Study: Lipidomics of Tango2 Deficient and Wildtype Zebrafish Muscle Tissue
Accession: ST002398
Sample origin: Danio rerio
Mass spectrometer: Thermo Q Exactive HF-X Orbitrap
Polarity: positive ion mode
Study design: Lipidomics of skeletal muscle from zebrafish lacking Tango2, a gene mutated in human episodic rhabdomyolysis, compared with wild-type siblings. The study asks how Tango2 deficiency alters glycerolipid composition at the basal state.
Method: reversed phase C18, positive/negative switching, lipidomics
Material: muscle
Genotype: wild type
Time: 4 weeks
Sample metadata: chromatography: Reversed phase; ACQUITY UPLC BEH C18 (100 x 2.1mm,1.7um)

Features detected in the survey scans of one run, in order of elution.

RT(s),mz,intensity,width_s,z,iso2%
714,943.744,4.0e6,11,-,-
714,915.736,3.7e6,5,-,-
714,650.573,3.4e6,17,-,-
714,648.628,2.9e6,16,-,-
714,709.517,2.4e6,9,-,-
715,627.534,3.8e7,7,1,-
715,845.713,3.2e7,7,1,16
715,794.688,2.5e7,7,1,-
715,359.259,1.8e7,11,1,-
715,619.566,1.6e7,8,1,-
715,908.736,8.5e6,11,1,-
715,633.545,6.9e6,11,1,-
715,632.636,6.8e6,5,-,-
715,592.567,6.8e6,8,-,-
715,607.392,4.3e6,39,-,-
715,939.848,4.3e6,12,1,-
715,573.489,2.5e6,15,-,-
715,665.462,2.4e6,30,-,-
716,551.504,5.1e7,11,1,8
716,591.497,2.0e7,7,1,-
716,601.541,1.8e7,8,1,-
716,621.547,1.7e7,7,1,-
716,663.455,1.6e7,38,-,-
716,613.462,1.3e7,5,1,-
716,586.542,1.0e7,7,-,-
716,595.530,8.6e6,8,1,-
716,801.617,8.0e6,11,-,-
716,678.571,6.5e6,11,1,-
716,1212.037,6.4e6,7,1,-
716,649.518,6.0e6,9,-,-
716,644.563,5.0e6,7,-,-
716,874.634,4.9e6,5,-,-
716,411.348,4.4e6,7,-,-
716,882.722,2.4e6,8,1,-
718,892.680,5.2e7,7,1,-
718,775.671,3.8e7,5,1,15
718,588.572,3.5e7,7,1,-
718,387.290,3.0e7,7,1,-
718,589.556,2.6e7,7,1,-
718,704.559,2.6e7,7,1,-
718,837.686,1.9e7,7,1,-
718,633.486,1.9e7,7,1,-
718,392.293,1.6e7,8,-,-
718,659.502,1.6e7,8,1,-
718,752.558,1.6e7,7,1,-
718,1460.145,1.1e7,7,1,-
718,294.316,6.9e6,8,-,-
718,736.581,6.9e6,8,-,-
718,640.626,5.6e6,5,-,-
718,311.258,5.6e6,8,-,-
718,884.676,5.5e6,8,-,-
718,582.583,5.0e6,5,-,-
718,265.253,4.9e6,8,-,-
718,1238.053,4.5e6,5,1,-
718,622.614,4.3e6,8,-,-
718,563.540,3.9e6,5,-,-
718,439.379,2.9e6,5,-,-
718,686.628,2.8e6,12,-,-
718,1222.079,2.6e6,7,1,-
718,383.316,2.5e6,5,-,-
718,773.591,2.4e6,22,-,-
719,880.681,1.8e7,15,1,-
719,628.565,1.2e7,5,-,-
719,806.632,8.5e6,5,-,-
719,776.613,6.5e6,8,-,-
719,365.306,6.5e6,7,-,-
719,824.664,6.3e6,7,-,-
719,467.410,3.4e6,7,-,-
719,537.395,2.8e6,5,-,-
720,864.647,2.6e7,8,1,-
720,696.651,2.1e7,7,1,-
720,629.551,1.8e7,9,1,-
720,626.610,1.4e7,7,1,-
720,678.640,1.2e7,7,1,-
720,756.592,1.1e7,12,1,-
720,858.705,1.0e7,7,1,-
720,972.735,1.0e7,7,1,-
720,567.442,9.7e6,7,-,-
720,837.602,9.0e6,7,-,-
720,651.535,8.5e6,58,-,-
720,677.573,8.5e6,7,-,-
720,801.688,7.6e6,8,-,-
720,752.641,6.9e6,13,1,-
720,882.658,5.8e6,5,1,-
720,926.744,5.1e6,14,-,-
720,880.622,5.0e6,5,-,-
720,848.617,4.6e6,5,-,-
720,853.575,4.4e6,7,-,-
720,670.546,4.0e6,11,-,-
720,648.592,3.3e6,5,-,-
720,1546.221,3.3e6,5,-,-
720,649.661,3.2e6,11,-,-
720,900.726,2.8e6,11,-,-
720,355.321,2.7e6,16,-,-
722,866.664,4.4e7,7,1,-
722,954.727,1.4e7,8,1,25
722,762.639,9.0e6,8,1,-
722,367.321,6.1e6,20,-,-
723,854.668,4.3e7,9,1,-
723,838.631,4.0e7,8,1,-
723,1042.725,2.7e7,7,1,23
723,812.616,2.2e7,8,-,-
723,1632.290,1.3e7,5,-,-
723,789.664,1.2e7,5,-,-
723,1606.276,1.0e7,5,1,50
723,1837.389,9.4e6,5,-,-
723,1658.306,8.5e6,7,1,59
723,1634.296,8.1e6,5,1,-
723,1026.751,7.7e6,7,1,-
723,854.607,6.7e6,7,1,-
723,796.641,6.1e6,5,-,-
723,591.568,6.0e6,8,-,-
723,733.592,4.3e6,12,-,-
723,706.572,2.6e6,8,-,-
724,652.625,4.7e7,13,1,9
724,832.689,4.6e7,7,1,14
724,337.274,3.0e7,9,1,-
724,1629.328,2.9e7,5,1,63
724,1603.314,1.6e7,5,1,42
724,1833.423,1.1e7,7,1,82
724,634.614,7.9e6,13,1,-
724,1685.325,7.3e6,8,-,-
724,932.706,5.5e6,7,1,-
724,296.295,4.8e6,10,-,-
724,1206.335,3.3e6,119,-,-
724,647.645,3.1e6,34,-,-
724,250.053,3.0e6,114,-,-
726,808.668,4.8e7,7,-,-
726,1626.366,4.2e7,5,1,58
726,967.881,3.1e7,8,1,24
726,795.676,2.5e7,8,1,-
726,851.640,2.5e7,5,1,20
726,890.662,2.1e7,8,1,-
726,848.663,1.6e7,12,1,45
726,871.575,1.6e7,7,1,-
726,1681.362,1.6e7,5,1,56
726,776.593,1.3e7,5,1,-
726,826.672,1.2e7,13,1,-
726,928.709,1.2e7,7,1,68
726,646.612,1.2e7,12,1,-
726,946.719,1.1e7,8,-,-
726,669.629,1.0e7,12,-,-
726,782.608,8.7e6,8,1,-
726,947.912,8.3e6,8,1,-
726,874.690,7.3e6,9,-,-
726,968.702,6.8e6,7,-,-
726,386.342,6.5e6,17,-,-
726,906.638,3.7e6,5,-,-
726,1501.412,3.7e6,123,-,-
726,616.603,3.4e6,5,-,-
726,636.626,3.3e6,6,-,-
726,1710.340,3.0e6,5,-,-
726,1107.030,2.9e6,25,-,-
726,720.588,2.6e6,10,-,-
727,1600.351,1.8e7,6,1,48
727,1655.345,8.4e6,9,1,54
727,916.676,7.9e6,6,-,-
727,584.577,3.3e6,5,-,-
728,602.588,4.7e7,8,1,-
728,608.598,4.4e7,6,1,-
728,904.680,3.2e7,6,1,23
728,591.536,2.7e7,16,1,-
728,590.588,2.6e7,6,1,-
728,327.290,1.8e7,6,-,-
728,653.551,1.7e7,6,1,-
728,670.579,1.6e7,6,-,-
728,565.520,1.3e7,17,1,-
728,667.614,1.2e7,131,-,-
728,675.533,1.1e7,6,1,-
728,1068.740,1.0e7,5,1,-
728,642.580,8.8e6,6,-,-
728,688.588,8.4e6,8,1,-
728,626.573,8.2e6,14,-,-
728,630.581,7.2e6,5,-,-
728,671.559,6.8e6,9,-,-
728,693.543,5.2e6,5,-,-
728,393.300,3.9e6,5,-,-
728,218.848,3.7e6,18,-,-
728,852.686,3.6e6,5,-,-
728,614.606,3.2e6,5,-,-
728,637.626,3.1e6,9,-,-
728,882.720,3.1e6,10,-,-
728,966.868,2.4e6,10,-,-
729,822.644,4.1e7,6,1,14
729,918.695,3.5e7,8,1,-
729,620.598,2.5e7,8,1,-
729,1574.335,1.8e7,5,1,-
729,800.662,1.8e7,8,1,-
729,769.659,1.8e7,6,1,-
729,718.574,1.4e7,8,1,-
729,825.625,1.4e7,8,1,-
729,750.578,1.1e7,6,1,-
729,734.605,7.1e6,5,1,-
729,875.714,5.8e6,21,1,-
729,850.634,3.7e6,12,-,-
729,605.514,3.7e6,9,-,-
729,849.703,3.1e6,6,-,-
729,740.642,2.2e6,8,-,-
731,863.617,3.4e7,8,1,-
731,593.457,3.3e7,8,1,-
